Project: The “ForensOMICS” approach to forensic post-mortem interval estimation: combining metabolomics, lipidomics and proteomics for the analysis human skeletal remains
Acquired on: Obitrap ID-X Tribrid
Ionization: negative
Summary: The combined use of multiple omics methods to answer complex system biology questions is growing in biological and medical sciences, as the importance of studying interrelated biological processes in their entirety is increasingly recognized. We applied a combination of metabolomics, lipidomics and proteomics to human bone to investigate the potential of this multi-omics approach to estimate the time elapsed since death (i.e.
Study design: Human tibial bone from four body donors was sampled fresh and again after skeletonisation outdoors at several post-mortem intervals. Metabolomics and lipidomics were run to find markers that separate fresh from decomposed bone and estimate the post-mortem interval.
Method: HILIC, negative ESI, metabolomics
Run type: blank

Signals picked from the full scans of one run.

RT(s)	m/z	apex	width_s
104	640.035	9.2e3	2
104	243.000	8.3e3	5
104	637.063	4.0e4	3
104	773.028	2.7e4	3
104	344.280	1.8e4	4
104	157.051	9.2e3	2
105	576.956	1.9e4	2
105	598.937	1.1e4	2
105	238.010	9.9e3	2
105	543.162	3.9e4	3
105	511.080	3.4e4	4
105	430.051	2.8e4	3
105	317.054	2.0e4	3
105	611.150	2.0e4	3
105	401.123	2.0e4	3
105	380.050	1.8e4	3
105	503.049	1.5e4	4
105	729.058	6.2e4	3
105	439.002	5.6e4	3
105	507.342	4.7e4	3
105	459.033	4.3e4	3
105	348.869	3.7e4	3
105	657.332	3.6e4	2
105	383.143	3.0e4	3
105	659.504	2.8e4	3
105	597.134	2.4e4	3
105	515.018	2.4e4	5
105	679.408	2.1e4	2
105	354.219	2.1e4	3
105	419.301	2.0e4	3
105	563.000	1.9e4	3
105	807.030	1.9e4	5
105	431.048	1.9e4	3
105	428.033	1.7e4	2
105	641.249	1.7e4	2
105	313.931	1.6e4	3
105	733.557	1.6e4	2
105	160.912	1.6e4	5
105	385.140	1.6e4	2
105	398.951	1.5e4	3
105	605.069	1.5e4	5
105	487.131	1.5e4	2
105	488.997	1.4e4	3
105	477.234	1.3e4	3
105	378.276	1.2e4	5
105	519.118	1.1e4	2
105	227.793	1.1e4	5
105	249.977	1.1e4	6
105	252.063	1.0e4	1
105	158.912	1.0e4	4
105	529.147	6.4e4	3
105	425.258	3.4e4	3
105	250.981	1.4e4	8
105	573.985	1.1e4	3
105	144.924	9.4e3	2
106	673.358	6.0e4	3
106	235.953	4.2e4	7
106	687.374	3.8e4	2
106	401.010	3.2e4	3
106	478.149	3.0e4	4
106	499.149	2.8e4	3
106	741.346	2.8e4	2
106	429.325	2.7e4	3
106	469.284	2.2e4	2
106	492.974	2.1e4	3
106	494.969	2.0e4	2
106	473.115	2.0e4	4
106	735.086	1.9e4	2
106	362.064	1.7e4	3
106	591.340	1.5e4	2
106	523.062	1.4e4	3
106	409.146	1.4e4	3
106	723.445	1.2e4	2
106	532.047	9.3e3	6
106	346.872	6.5e4	2
106	225.796	6.0e4	3
106	566.016	6.0e4	1
106	426.967	5.9e4	3
106	427.032	5.6e4	4
106	719.541	5.6e4	2
106	581.047	5.2e4	7
106	199.043	4.4e4	2
106	391.056	4.3e4	3
106	714.062	4.3e4	3
106	183.011	4.1e4	4
106	604.068	3.9e4	4
106	567.014	3.6e4	2
106	715.006	3.6e4	2
106	445.047	3.4e4	2
106	555.046	3.4e4	2
106	497.028	3.2e4	3
106	173.406	3.1e4	5
106	516.365	3.0e4	2
106	731.263	2.9e4	2
106	433.012	2.9e4	4
106	463.219	2.9e4	3
106	429.030	2.6e4	4
106	637.049	2.6e4	1
106	375.024	2.6e4	3
106	374.970	2.6e4	3
